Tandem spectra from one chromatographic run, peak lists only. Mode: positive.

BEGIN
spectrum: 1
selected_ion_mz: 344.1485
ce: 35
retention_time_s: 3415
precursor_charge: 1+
mz | RelativeIntensity
207.055 | 7
177.057 | 100
144.997 | 7
END

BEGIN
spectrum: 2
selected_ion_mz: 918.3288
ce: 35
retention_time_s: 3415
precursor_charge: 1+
mz | RelativeIntensity
900.358 | 6
888.459 | 6
886.223 | 12
881.830 | 7
832.300 | 14
797.549 | 19
789.579 | 5
682.050 | 8
678.198 | 12
660.693 | 6
643.699 | 6
611.316 | 100
539.817 | 11
END

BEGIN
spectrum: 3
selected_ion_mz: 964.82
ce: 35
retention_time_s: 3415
mz | RelativeIntensity
947.783 | 6
939.879 | 100
899.194 | 5
865.295 | 20
845.068 | 6
830.608 | 4
821.534 | 11
820.005 | 5
818.506 | 10
736.351 | 10
674.035 | 9
505.515 | 4
473.115 | 9
END

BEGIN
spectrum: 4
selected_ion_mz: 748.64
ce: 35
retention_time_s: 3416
mz | RelativeIntensity
731.635 | 22
730.278 | 100
728.759 | 32
715.604 | 29
714.651 | 15
706.935 | 79
670.505 | 41
667.896 | 23
663.252 | 25
651.320 | 74
611.641 | 20
605.498 | 12
597.200 | 11
571.485 | 20
564.154 | 18
545.424 | 41
525.157 | 10
521.260 | 19
501.468 | 28
490.958 | 8
474.374 | 13
425.906 | 95
END

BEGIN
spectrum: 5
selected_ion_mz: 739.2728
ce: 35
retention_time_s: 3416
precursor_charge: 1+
mz | RelativeIntensity
720.883 | 8
702.636 | 8
582.576 | 11
570.153 | 10
432.253 | 100
END

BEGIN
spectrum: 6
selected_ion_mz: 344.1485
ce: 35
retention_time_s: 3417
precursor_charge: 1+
mz | RelativeIntensity
325.259 | 4
207.126 | 13
176.999 | 100
144.879 | 7
END

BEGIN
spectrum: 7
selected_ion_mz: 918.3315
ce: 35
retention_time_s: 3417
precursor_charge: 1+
mz | RelativeIntensity
908.675 | 7
904.913 | 24
903.294 | 15
893.000 | 11
877.028 | 19
860.669 | 11
858.556 | 6
853.894 | 5
826.462 | 5
808.798 | 7
789.638 | 12
748.528 | 6
720.294 | 9
620.298 | 11
614.165 | 8
612.261 | 6
611.275 | 100
600.079 | 5
593.316 | 7
END

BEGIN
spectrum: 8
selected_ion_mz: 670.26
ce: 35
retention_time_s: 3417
mz | RelativeIntensity
652.327 | 23
638.404 | 100
634.199 | 5
620.450 | 4
610.377 | 37
462.330 | 10
END

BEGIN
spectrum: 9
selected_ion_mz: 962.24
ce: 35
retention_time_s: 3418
mz | RelativeIntensity
948.955 | 16
918.335 | 100
913.576 | 12
896.347 | 6
888.492 | 24
886.507 | 68
854.589 | 99
849.492 | 13
810.390 | 35
793.094 | 18
779.823 | 8
766.360 | 16
765.603 | 26
741.160 | 32
735.409 | 26
703.595 | 31
684.733 | 36
674.678 | 26
645.464 | 4
625.430 | 11
599.805 | 28
506.213 | 11
504.458 | 31
300.235 | 18
END

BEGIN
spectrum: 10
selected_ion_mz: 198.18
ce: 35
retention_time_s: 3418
mz | RelativeIntensity
181.017 | 9
180.021 | 100
176.833 | 8
170.963 | 7
170.017 | 6
168.916 | 9
162.908 | 17
156.950 | 28
156.001 | 39
152.059 | 27
142.050 | 5
128.015 | 53
125.040 | 33
123.082 | 8
121.008 | 29
110.935 | 36
109.069 | 14
105.011 | 6
99.942 | 41
99.051 | 11
96.989 | 56
96.127 | 24
95.033 | 42
92.924 | 18
80.921 | 28
72.072 | 29
68.998 | 11
66.935 | 24
END

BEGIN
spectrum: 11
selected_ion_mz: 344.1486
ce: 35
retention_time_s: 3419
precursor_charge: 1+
mz | RelativeIntensity
326.303 | 5
325.305 | 7
207.101 | 32
176.962 | 100
144.923 | 6
END

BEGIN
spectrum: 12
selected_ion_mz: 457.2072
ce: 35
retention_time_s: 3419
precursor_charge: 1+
mz | RelativeIntensity
447.967 | 26
443.322 | 6
441.924 | 16
439.064 | 45
435.969 | 4
432.768 | 16
399.306 | 7
397.679 | 5
387.398 | 8
370.857 | 5
369.650 | 16
353.299 | 6
345.309 | 6
344.219 | 100
302.370 | 8
266.171 | 11
245.113 | 8
241.135 | 6
240.197 | 12
END

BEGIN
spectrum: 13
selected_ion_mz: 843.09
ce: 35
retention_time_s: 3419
mz | RelativeIntensity
829.019 | 17
825.732 | 19
824.548 | 16
817.488 | 100
815.604 | 52
809.320 | 24
798.329 | 12
769.494 | 54
762.067 | 42
760.259 | 50
722.048 | 50
693.545 | 16
645.371 | 7
565.973 | 11
248.031 | 22
END

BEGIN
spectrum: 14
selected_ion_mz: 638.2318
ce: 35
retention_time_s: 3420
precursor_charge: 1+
mz | RelativeIntensity
620.374 | 40
602.242 | 5
464.318 | 100
462.278 | 56
END

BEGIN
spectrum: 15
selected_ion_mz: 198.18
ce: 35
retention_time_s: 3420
mz | RelativeIntensity
180.105 | 19
170.159 | 32
167.920 | 25
157.086 | 66
152.192 | 33
142.180 | 25
135.050 | 16
129.835 | 17
124.922 | 7
121.009 | 38
110.907 | 16
96.958 | 57
94.920 | 29
93.032 | 100
88.038 | 37
85.045 | 11
82.939 | 76
79.068 | 38
END

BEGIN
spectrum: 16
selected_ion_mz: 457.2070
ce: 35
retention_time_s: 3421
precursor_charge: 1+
mz | RelativeIntensity
439.300 | 10
437.804 | 13
434.002 | 10
414.206 | 7
407.144 | 15
397.370 | 8
365.063 | 8
344.301 | 100
340.324 | 4
338.282 | 4
337.254 | 4
329.206 | 13
326.285 | 9
191.245 | 11
END

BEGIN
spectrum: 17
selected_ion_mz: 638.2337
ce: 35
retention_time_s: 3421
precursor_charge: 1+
mz | RelativeIntensity
620.328 | 45
602.313 | 5
584.256 | 5
464.305 | 100
463.376 | 5
462.288 | 82
END

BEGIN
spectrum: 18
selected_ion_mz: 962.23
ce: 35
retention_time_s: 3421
mz | RelativeIntensity
947.256 | 31
932.332 | 5
930.688 | 24
926.555 | 22
918.470 | 100
898.421 | 44
889.688 | 22
886.393 | 32
885.499 | 44
883.108 | 7
880.289 | 5
861.573 | 11
854.271 | 40
810.583 | 21
787.585 | 9
779.546 | 16
766.481 | 20
690.328 | 12
669.642 | 19
585.987 | 30
533.308 | 12
506.485 | 8
434.148 | 13
263.784 | 10
END

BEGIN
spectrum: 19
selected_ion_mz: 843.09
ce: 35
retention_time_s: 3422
mz | RelativeIntensity
825.177 | 100
816.100 | 19
798.616 | 18
797.014 | 72
796.382 | 24
785.622 | 70
710.935 | 24
708.430 | 29
698.368 | 44
691.532 | 57
680.653 | 8
652.060 | 42
615.341 | 46
600.488 | 23
550.421 | 23
441.390 | 28
313.035 | 21
END

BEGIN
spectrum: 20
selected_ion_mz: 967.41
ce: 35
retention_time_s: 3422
mz | RelativeIntensity
956.080 | 8
938.758 | 15
906.996 | 100
904.868 | 46
831.280 | 12
724.322 | 9
679.352 | 20
636.291 | 65
620.981 | 17
517.469 | 57
509.254 | 30
453.059 | 27
362.197 | 54
280.086 | 36
END

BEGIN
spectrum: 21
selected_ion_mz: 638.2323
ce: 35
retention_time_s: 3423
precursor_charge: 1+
mz | RelativeIntensity
620.314 | 44
602.400 | 10
464.304 | 100
463.253 | 7
462.258 | 98
END

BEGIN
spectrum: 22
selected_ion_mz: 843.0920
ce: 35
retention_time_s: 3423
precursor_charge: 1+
mz | RelativeIntensity
825.130 | 72
821.730 | 100
817.270 | 8
816.575 | 11
807.018 | 21
793.690 | 61
781.248 | 12
768.237 | 10
752.222 | 12
749.472 | 43
747.062 | 41
735.038 | 14
729.189 | 9
676.183 | 12
660.373 | 16
638.043 | 6
632.478 | 6
627.175 | 22
545.133 | 6
520.746 | 15
478.495 | 10
395.442 | 9
END

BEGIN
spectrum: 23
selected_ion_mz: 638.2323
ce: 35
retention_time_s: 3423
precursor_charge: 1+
mz | RelativeIntensity
621.117 | 93
595.469 | 5
585.457 | 5
579.248 | 6
576.464 | 7
465.373 | 100
464.318 | 40
463.286 | 52
462.419 | 39
451.248 | 8
END

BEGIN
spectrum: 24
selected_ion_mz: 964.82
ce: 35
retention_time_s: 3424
mz | RelativeIntensity
946.698 | 41
943.372 | 100
919.698 | 34
918.428 | 7
905.808 | 10
889.583 | 6
875.832 | 54
871.738 | 39
855.704 | 9
821.777 | 55
812.591 | 9
763.069 | 5
687.639 | 18
680.745 | 17
650.266 | 35
595.017 | 8
586.282 | 28
474.095 | 15
END

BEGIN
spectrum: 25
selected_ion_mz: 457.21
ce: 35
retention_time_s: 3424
mz | RelativeIntensity
448.072 | 9
444.820 | 13
442.443 | 7
438.864 | 100
424.985 | 7
420.984 | 16
413.398 | 11
403.781 | 7
394.349 | 5
385.397 | 16
374.190 | 9
348.896 | 7
344.134 | 82
309.686 | 5
288.187 | 10
281.182 | 11
261.306 | 4
194.798 | 5
136.911 | 9
END

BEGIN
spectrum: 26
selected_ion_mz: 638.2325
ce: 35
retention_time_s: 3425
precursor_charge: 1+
mz | RelativeIntensity
621.431 | 52
620.396 | 15
603.236 | 10
602.487 | 5
585.352 | 4
577.414 | 4
465.314 | 100
464.318 | 73
463.267 | 70
462.268 | 41
END

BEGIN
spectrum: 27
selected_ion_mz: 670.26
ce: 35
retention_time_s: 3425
mz | RelativeIntensity
653.340 | 4
652.382 | 22
638.345 | 100
634.657 | 8
626.327 | 7
620.447 | 9
610.390 | 52
580.314 | 6
511.761 | 6
464.209 | 10
463.283 | 5
462.427 | 34
177.898 | 4
END

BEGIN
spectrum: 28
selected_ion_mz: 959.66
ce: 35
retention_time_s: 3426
mz | RelativeIntensity
950.630 | 32
870.760 | 83
827.333 | 12
768.264 | 24
668.509 | 37
666.236 | 100
647.421 | 15
607.342 | 30
598.547 | 36
336.820 | 20
END

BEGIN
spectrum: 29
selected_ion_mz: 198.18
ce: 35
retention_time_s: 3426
mz | RelativeIntensity
180.030 | 86
177.047 | 23
172.049 | 6
170.097 | 20
156.803 | 39
155.085 | 5
139.062 | 19
135.062 | 7
128.084 | 21
125.930 | 7
124.949 | 22
122.998 | 23
120.953 | 54
114.098 | 51
112.841 | 6
110.853 | 31
106.902 | 60
99.968 | 22
97.939 | 5
97.006 | 69
95.016 | 28
93.025 | 31
85.988 | 14
82.887 | 100
81.964 | 5
81.013 | 13
78.926 | 12
69.021 | 31
END

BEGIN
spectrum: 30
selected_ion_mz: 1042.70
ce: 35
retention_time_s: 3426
mz | RelativeIntensity
1010.002 | 100
803.975 | 13
576.955 | 9
END

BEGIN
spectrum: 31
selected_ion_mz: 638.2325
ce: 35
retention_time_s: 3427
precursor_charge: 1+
mz | RelativeIntensity
621.354 | 50
620.475 | 27
603.445 | 7
585.332 | 8
465.358 | 100
464.317 | 70
463.298 | 75
462.279 | 39
END

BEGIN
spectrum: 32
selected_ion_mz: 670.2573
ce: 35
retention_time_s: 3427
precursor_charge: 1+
mz | RelativeIntensity
653.427 | 5
652.281 | 51
638.385 | 100
620.122 | 4
611.296 | 5
610.331 | 45
532.373 | 6
463.349 | 9
462.424 | 8
END

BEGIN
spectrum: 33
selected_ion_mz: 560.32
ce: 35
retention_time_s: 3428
mz | RelativeIntensity
544.255 | 17
543.078 | 22
542.189 | 100
529.925 | 12
528.214 | 8
526.437 | 19
510.415 | 14
500.056 | 7
473.224 | 11
463.361 | 15
453.471 | 12
447.451 | 6
397.176 | 21
388.308 | 26
382.123 | 14
381.277 | 8
314.332 | 8
281.145 | 10
179.130 | 4
END

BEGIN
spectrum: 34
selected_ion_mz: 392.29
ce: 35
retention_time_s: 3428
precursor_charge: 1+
mz | RelativeIntensity
383.357 | 56
381.906 | 69
377.143 | 19
361.210 | 13
359.374 | 16
358.216 | 10
357.104 | 23
356.386 | 41
348.222 | 15
342.388 | 11
332.314 | 30
329.091 | 48
320.202 | 12
317.699 | 14
291.299 | 11
286.807 | 14
279.863 | 100
278.943 | 38
277.830 | 11
260.771 | 30
249.052 | 12
167.879 | 10
166.936 | 19
153.041 | 11
150.150 | 21
148.952 | 74
140.962 | 10
119.082 | 9
END

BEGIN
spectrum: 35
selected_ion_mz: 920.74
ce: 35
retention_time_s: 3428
mz | RelativeIntensity
902.308 | 68
893.741 | 100
823.416 | 62
773.238 | 44
750.307 | 72
736.340 | 44
652.485 | 16
612.198 | 14
370.204 | 16
342.186 | 43
END

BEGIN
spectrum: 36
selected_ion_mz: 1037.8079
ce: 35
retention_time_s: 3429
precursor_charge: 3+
mz | RelativeIntensity
1995.874 | 7
1993.148 | 16
1988.155 | 22
1987.300 | 15
1984.503 | 9
1980.623 | 100
1975.994 | 8
1973.443 | 35
1969.440 | 9
1967.749 | 17
1966.526 | 24
1958.449 | 16
1948.664 | 10
1926.592 | 19
1920.773 | 54
1916.148 | 7
1912.784 | 14
1911.792 | 7
1867.391 | 6
1863.296 | 14
1860.556 | 33
1817.503 | 12
1746.865 | 11
1127.532 | 39
1019.374 | 7
1009.422 | 7
906.583 | 6
324.710 | 7
END

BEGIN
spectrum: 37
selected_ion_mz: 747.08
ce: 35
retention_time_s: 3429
mz | RelativeIntensity
729.332 | 64
728.114 | 25
714.809 | 58
685.568 | 100
681.319 | 81
676.079 | 19
665.659 | 39
661.466 | 10
657.595 | 21
653.353 | 18
652.037 | 8
646.951 | 7
639.201 | 11
630.636 | 26
626.413 | 8
611.411 | 23
605.044 | 4
595.382 | 37
565.684 | 4
533.581 | 22
529.646 | 25
471.500 | 10
440.533 | 6
373.307 | 9
END

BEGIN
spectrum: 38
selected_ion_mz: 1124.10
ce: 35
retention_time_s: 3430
mz | RelativeIntensity
1120.165 | 6
1105.470 | 12
946.863 | 25
892.181 | 9
850.392 | 100
END

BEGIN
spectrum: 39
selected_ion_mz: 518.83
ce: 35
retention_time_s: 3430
mz | RelativeIntensity
511.108 | 30
509.976 | 16
502.984 | 26
502.378 | 17
501.290 | 97
500.108 | 100
491.567 | 14
490.568 | 12
484.137 | 6
482.215 | 19
476.130 | 7
471.503 | 7
460.456 | 10
459.656 | 6
457.314 | 15
454.122 | 10
420.073 | 7
416.126 | 7
404.172 | 8
388.267 | 9
387.476 | 6
379.284 | 6
362.969 | 13
347.280 | 16
338.306 | 8
276.140 | 14
269.324 | 12
188.791 | 8
END

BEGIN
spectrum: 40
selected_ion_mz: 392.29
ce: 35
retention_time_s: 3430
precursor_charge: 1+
mz | RelativeIntensity
383.228 | 23
377.429 | 38
375.430 | 25
374.264 | 100
356.905 | 22
356.247 | 13
348.198 | 18
347.158 | 25
346.150 | 13
342.274 | 36
329.005 | 22
325.017 | 36
317.269 | 30
311.319 | 13
299.321 | 15
280.027 | 70
278.912 | 15
271.238 | 13
262.979 | 14
243.093 | 18
239.939 | 15
215.152 | 28
208.886 | 15
175.199 | 14
167.891 | 16
167.107 | 49
150.076 | 58
149.066 | 42
END

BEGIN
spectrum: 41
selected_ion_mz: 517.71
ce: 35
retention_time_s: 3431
mz | RelativeIntensity
515.889 | 29
511.522 | 16
509.181 | 100
500.478 | 77
498.947 | 99
487.506 | 14
481.877 | 63
477.185 | 35
474.282 | 23
472.096 | 31
468.357 | 50
456.994 | 41
443.246 | 37
433.237 | 49
432.202 | 21
430.925 | 21
403.743 | 15
401.340 | 28
393.105 | 88
386.323 | 33
383.201 | 16
378.954 | 24
360.215 | 29
356.075 | 19
322.376 | 21
309.163 | 29
264.201 | 16
253.178 | 37
END

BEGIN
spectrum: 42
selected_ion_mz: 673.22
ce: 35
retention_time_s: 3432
mz | RelativeIntensity
663.802 | 12
655.594 | 14
654.848 | 100
653.224 | 10
642.941 | 25
641.541 | 27
640.706 | 44
638.300 | 29
637.397 | 16
635.357 | 25
630.165 | 21
627.048 | 30
624.698 | 17
610.349 | 24
606.384 | 15
602.395 | 21
561.920 | 22
543.288 | 9
493.230 | 11
478.999 | 18
440.960 | 14
433.471 | 18
429.399 | 12
413.033 | 24
397.283 | 10
371.008 | 11
342.069 | 22
297.279 | 15
END

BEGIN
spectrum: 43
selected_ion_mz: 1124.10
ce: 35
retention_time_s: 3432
mz | RelativeIntensity
1093.706 | 100
1079.098 | 49
1075.332 | 56
1058.092 | 86
1045.856 | 30
981.302 | 21
845.893 | 50
779.286 | 17
544.485 | 20
476.167 | 28
END

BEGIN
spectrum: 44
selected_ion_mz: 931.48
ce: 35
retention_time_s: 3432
mz | RelativeIntensity
915.736 | 100
915.086 | 34
914.041 | 20
913.059 | 36
899.105 | 36
895.454 | 6
892.696 | 14
887.348 | 68
878.763 | 87
876.940 | 22
871.015 | 8
861.091 | 5
835.401 | 23
833.125 | 31
818.347 | 17
734.466 | 7
711.529 | 22
671.450 | 7
540.655 | 5
309.370 | 16
END

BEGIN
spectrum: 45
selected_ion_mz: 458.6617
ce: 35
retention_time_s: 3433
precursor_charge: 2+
mz | RelativeIntensity
806.643 | 8
788.383 | 13
787.344 | 32
735.236 | 24
691.448 | 6
643.351 | 6
626.354 | 6
625.338 | 12
610.458 | 20
609.265 | 8
449.822 | 100
445.351 | 7
444.577 | 21
441.196 | 18
440.366 | 18
421.166 | 15
418.447 | 26
413.568 | 9
412.113 | 6
409.247 | 28
404.012 | 7
400.701 | 7
394.616 | 7
385.165 | 11
376.621 | 9
345.456 | 8
328.258 | 8
307.187 | 7
END

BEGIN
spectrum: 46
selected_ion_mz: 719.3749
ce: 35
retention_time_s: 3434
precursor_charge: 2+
mz | RelativeIntensity
1135.942 | 8
1131.327 | 11
1022.690 | 100
970.368 | 9
936.427 | 34
873.464 | 15
826.186 | 13
796.303 | 47
748.005 | 9
701.377 | 18
687.708 | 9
673.647 | 9
665.360 | 8
661.200 | 9
653.641 | 15
644.946 | 94
639.770 | 11
630.352 | 33
612.236 | 23
605.981 | 10
601.468 | 9
589.413 | 11
563.372 | 15
521.595 | 8
502.555 | 29
483.382 | 10
416.231 | 29
388.109 | 10
END

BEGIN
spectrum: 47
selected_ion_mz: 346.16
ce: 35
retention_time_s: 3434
mz | RelativeIntensity
328.236 | 36
314.319 | 7
311.205 | 8
196.150 | 100
END

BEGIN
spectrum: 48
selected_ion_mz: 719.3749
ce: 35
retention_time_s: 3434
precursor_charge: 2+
mz | RelativeIntensity
1023.487 | 18
1022.644 | 100
969.904 | 7
936.240 | 31
909.978 | 7
891.459 | 10
884.621 | 6
873.401 | 10
827.493 | 10
826.538 | 43
808.476 | 11
702.244 | 8
701.163 | 6
691.079 | 5
690.102 | 5
683.564 | 8
653.881 | 22
645.034 | 35
641.721 | 5
639.532 | 5
631.926 | 9
621.682 | 6
612.091 | 37
586.861 | 7
559.414 | 8
502.468 | 31
416.147 | 64
303.019 | 10
END

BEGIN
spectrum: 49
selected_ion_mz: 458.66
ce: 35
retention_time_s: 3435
mz | RelativeIntensity
450.344 | 56
449.703 | 100
445.296 | 20
444.451 | 33
440.410 | 19
436.375 | 6
430.319 | 6
427.348 | 9
422.341 | 11
421.151 | 9
419.746 | 10
418.277 | 46
412.683 | 10
409.283 | 25
404.696 | 11
403.904 | 26
402.292 | 5
398.854 | 12
386.218 | 5
371.110 | 9
368.333 | 15
365.683 | 8
353.284 | 6
344.394 | 6
308.165 | 11
273.095 | 9
233.189 | 7
181.901 | 8
END

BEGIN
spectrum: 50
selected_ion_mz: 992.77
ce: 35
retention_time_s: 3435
mz | RelativeIntensity
984.202 | 30
982.834 | 64
968.116 | 48
951.389 | 8
938.473 | 100
914.771 | 11
849.509 | 13
681.068 | 81
END

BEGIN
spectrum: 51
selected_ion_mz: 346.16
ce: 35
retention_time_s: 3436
mz | RelativeIntensity
329.202 | 4
328.240 | 33
311.336 | 6
244.123 | 5
196.132 | 100
END

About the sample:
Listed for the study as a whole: food metagenome, blank sample
Instrument: LTQ-FT (Thermo Fisher Scientific)
Run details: organism: food metagenome; food: Pork sausage Vienna
Data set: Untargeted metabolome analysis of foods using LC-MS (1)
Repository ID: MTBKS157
